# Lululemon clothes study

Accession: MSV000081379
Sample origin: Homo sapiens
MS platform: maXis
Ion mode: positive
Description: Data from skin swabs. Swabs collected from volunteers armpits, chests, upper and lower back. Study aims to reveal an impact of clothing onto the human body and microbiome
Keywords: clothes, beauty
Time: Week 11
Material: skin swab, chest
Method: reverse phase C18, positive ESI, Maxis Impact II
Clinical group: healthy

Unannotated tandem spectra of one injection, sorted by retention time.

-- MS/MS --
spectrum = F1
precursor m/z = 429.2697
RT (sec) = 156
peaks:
    m_z = 215.1391; rel = 999
    m_z = 184.0712; rel = 320
    m_z = 154.1256; rel = 230
    m_z = 415.2516; rel = 215
    m_z = 197.1307; rel = 163
    m_z = 172.1327; rel = 159
    m_z = 226.1086; rel = 155
    m_z = 225.1088; rel = 134
    m_z = 104.1084; rel = 118
    m_z = 133.0835; rel = 102
    m_z = 185.1100; rel = 73
    m_z = 267.1712; rel = 71
    m_z = 176.0988; rel = 68
    m_z = 229.1430; rel = 68
    m_z = 369.1426; rel = 66
    m_z = 245.1361; rel = 64
    m_z = 302.1661; rel = 64
    m_z = 192.0864; rel = 63

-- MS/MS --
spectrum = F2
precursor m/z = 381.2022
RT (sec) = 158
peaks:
    m_z = 381.1987; rel = 999
    m_z = 363.1911; rel = 493
    m_z = 251.1309; rel = 418
    m_z = 174.1046; rel = 368
    m_z = 143.1080; rel = 356
    m_z = 321.1795; rel = 287
    m_z = 187.1096; rel = 250
    m_z = 263.1405; rel = 237
    m_z = 125.0772; rel = 231
    m_z = 200.1037; rel = 231
    m_z = 227.1211; rel = 225
    m_z = 243.0453; rel = 225
    m_z = 139.0499; rel = 219
    m_z = 183.0916; rel = 219
    m_z = 184.1170; rel = 206
    m_z = 209.0787; rel = 206
    m_z = 247.1639; rel = 206
    m_z = 291.1154; rel = 206

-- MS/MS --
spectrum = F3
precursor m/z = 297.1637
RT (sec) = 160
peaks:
    m_z = 297.1667; rel = 999
    m_z = 197.0172; rel = 303
    m_z = 263.1700; rel = 303
    m_z = 295.1619; rel = 280
    m_z = 187.0990; rel = 265
    m_z = 166.1185; rel = 257
    m_z = 111.0803; rel = 250
    m_z = 139.1099; rel = 250
    m_z = 253.1425; rel = 250
    m_z = 208.1403; rel = 235
    m_z = 219.0816; rel = 235
    m_z = 251.1566; rel = 235
    m_z = 286.1761; rel = 235
    m_z = 101.0597; rel = 227
    m_z = 193.1205; rel = 227
    m_z = 211.0823; rel = 227
    m_z = 238.1454; rel = 227
    m_z = 280.2409; rel = 227

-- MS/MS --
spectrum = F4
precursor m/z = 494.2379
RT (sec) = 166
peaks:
    m_z = 315.1609; rel = 999
    m_z = 267.1553; rel = 699
    m_z = 211.0714; rel = 599
    m_z = 237.0897; rel = 592
    m_z = 279.1368; rel = 569
    m_z = 297.1491; rel = 569
    m_z = 313.1354; rel = 530
    m_z = 280.1397; rel = 507
    m_z = 151.0380; rel = 484
    m_z = 295.1333; rel = 446
    m_z = 441.2494; rel = 438
    m_z = 491.9451; rel = 400
    m_z = 212.0784; rel = 392
    m_z = 277.1205; rel = 392
    m_z = 281.1345; rel = 384
    m_z = 186.0840; rel = 346
    m_z = 457.2090; rel = 330
    m_z = 113.0745; rel = 323

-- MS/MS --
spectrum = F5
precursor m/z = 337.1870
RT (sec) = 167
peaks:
    m_z = 337.1872; rel = 999
    m_z = 139.0498; rel = 378
    m_z = 156.1395; rel = 189
    m_z = 277.1429; rel = 156
    m_z = 182.1149; rel = 126
    m_z = 157.1420; rel = 114
    m_z = 121.1005; rel = 108
    m_z = 195.0653; rel = 108
    m_z = 200.1490; rel = 108
    m_z = 161.0701; rel = 105
    m_z = 213.1224; rel = 105
    m_z = 295.2006; rel = 105
    m_z = 110.0685; rel = 102
    m_z = 278.1544; rel = 102
    m_z = 321.1777; rel = 102
    m_z = 315.6802; rel = 99
    m_z = 139.1131; rel = 96
    m_z = 185.1130; rel = 96

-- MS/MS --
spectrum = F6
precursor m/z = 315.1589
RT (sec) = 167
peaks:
    m_z = 279.1387; rel = 999
    m_z = 211.0733; rel = 697
    m_z = 120.0809; rel = 688
    m_z = 149.0598; rel = 479
    m_z = 212.0775; rel = 428
    m_z = 281.1984; rel = 369
    m_z = 204.1213; rel = 336
    m_z = 209.1510; rel = 319
    m_z = 158.0965; rel = 311
    m_z = 156.1420; rel = 302
    m_z = 239.1310; rel = 302
    m_z = 236.1287; rel = 285
    m_z = 151.0405; rel = 277
    m_z = 263.1329; rel = 277
    m_z = 125.0974; rel = 269
    m_z = 190.0826; rel = 269
    m_z = 195.0263; rel = 260
    m_z = 237.0691; rel = 260

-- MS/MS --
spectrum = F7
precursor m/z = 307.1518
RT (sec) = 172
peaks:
    m_z = 307.1502; rel = 999
    m_z = 141.0613; rel = 345
    m_z = 139.0500; rel = 331
    m_z = 255.0595; rel = 310
    m_z = 219.0723; rel = 289
    m_z = 100.1148; rel = 267
    m_z = 170.0735; rel = 239
    m_z = 271.1518; rel = 239
    m_z = 121.0368; rel = 232
    m_z = 149.1010; rel = 225
    m_z = 183.1347; rel = 218
    m_z = 191.1437; rel = 218
    m_z = 165.1341; rel = 211
    m_z = 221.1553; rel = 211
    m_z = 223.1351; rel = 211
    m_z = 289.0362; rel = 211
    m_z = 169.1194; rel = 204
    m_z = 155.1083; rel = 197

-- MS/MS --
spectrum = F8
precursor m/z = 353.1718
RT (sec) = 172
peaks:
    m_z = 353.1704; rel = 999
    m_z = 351.1908; rel = 269
    m_z = 139.0511; rel = 237
    m_z = 335.1662; rel = 224
    m_z = 351.2591; rel = 178
    m_z = 133.1001; rel = 164
    m_z = 276.2045; rel = 164
    m_z = 319.1747; rel = 160
    m_z = 174.0548; rel = 155
    m_z = 333.1684; rel = 150
    m_z = 186.0623; rel = 146
    m_z = 295.1660; rel = 146
    m_z = 109.0888; rel = 141
    m_z = 166.0669; rel = 141
    m_z = 204.1495; rel = 141
    m_z = 119.0904; rel = 137
    m_z = 192.0631; rel = 137
    m_z = 233.1481; rel = 137

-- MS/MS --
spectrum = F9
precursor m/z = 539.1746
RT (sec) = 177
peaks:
    m_z = 181.0501; rel = 999
    m_z = 237.1102; rel = 592
    m_z = 219.1032; rel = 434
    m_z = 197.0832; rel = 394
    m_z = 343.1027; rel = 375
    m_z = 182.0537; rel = 355
    m_z = 279.0653; rel = 342
    m_z = 473.9984; rel = 329
    m_z = 267.1550; rel = 322
    m_z = 327.1190; rel = 302
    m_z = 177.1745; rel = 256
    m_z = 181.0848; rel = 256
    m_z = 375.1348; rel = 250
    m_z = 148.0575; rel = 237
    m_z = 152.0508; rel = 237
    m_z = 229.1201; rel = 237
    m_z = 326.1904; rel = 237
    m_z = 367.1068; rel = 237

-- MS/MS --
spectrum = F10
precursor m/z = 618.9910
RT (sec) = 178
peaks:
    m_z = 618.9952; rel = 999
    m_z = 253.0896; rel = 344
    m_z = 159.1114; rel = 231
    m_z = 118.0887; rel = 224
    m_z = 298.1386; rel = 224
    m_z = 490.7434; rel = 209
    m_z = 522.2605; rel = 200
    m_z = 352.1549; rel = 194
    m_z = 229.1206; rel = 191
    m_z = 181.0564; rel = 188
    m_z = 181.0963; rel = 181
    m_z = 186.1226; rel = 181
    m_z = 382.7231; rel = 172
    m_z = 517.6895; rel = 166
    m_z = 129.1056; rel = 163
    m_z = 612.6432; rel = 160
    m_z = 286.1843; rel = 157
    m_z = 229.1388; rel = 154

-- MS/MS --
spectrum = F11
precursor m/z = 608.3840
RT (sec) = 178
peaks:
    m_z = 267.1568; rel = 999
    m_z = 591.3651; rel = 729
    m_z = 365.1938; rel = 698
    m_z = 309.1434; rel = 650
    m_z = 367.2065; rel = 619
    m_z = 365.1542; rel = 523
    m_z = 249.1139; rel = 507
    m_z = 367.1674; rel = 468
    m_z = 606.3433; rel = 460
    m_z = 532.7070; rel = 357
    m_z = 438.7052; rel = 349
    m_z = 517.0897; rel = 333
    m_z = 594.6505; rel = 333
    m_z = 259.1281; rel = 325
    m_z = 363.1419; rel = 317
    m_z = 517.4948; rel = 317
    m_z = 518.1226; rel = 317
    m_z = 608.3914; rel = 317

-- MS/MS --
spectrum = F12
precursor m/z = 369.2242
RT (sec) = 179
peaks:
    m_z = 369.2248; rel = 999
    m_z = 367.2133; rel = 652
    m_z = 309.1702; rel = 438
    m_z = 245.1804; rel = 330
    m_z = 251.1757; rel = 289
    m_z = 89.0567; rel = 272
    m_z = 183.1001; rel = 272
    m_z = 253.0349; rel = 272
    m_z = 351.1879; rel = 272
    m_z = 347.1885; rel = 264
    m_z = 351.1143; rel = 264
    m_z = 362.1331; rel = 264
    m_z = 201.0857; rel = 256
    m_z = 137.0997; rel = 248
    m_z = 203.1780; rel = 248
    m_z = 231.1581; rel = 248
    m_z = 159.0698; rel = 239
    m_z = 163.0630; rel = 239
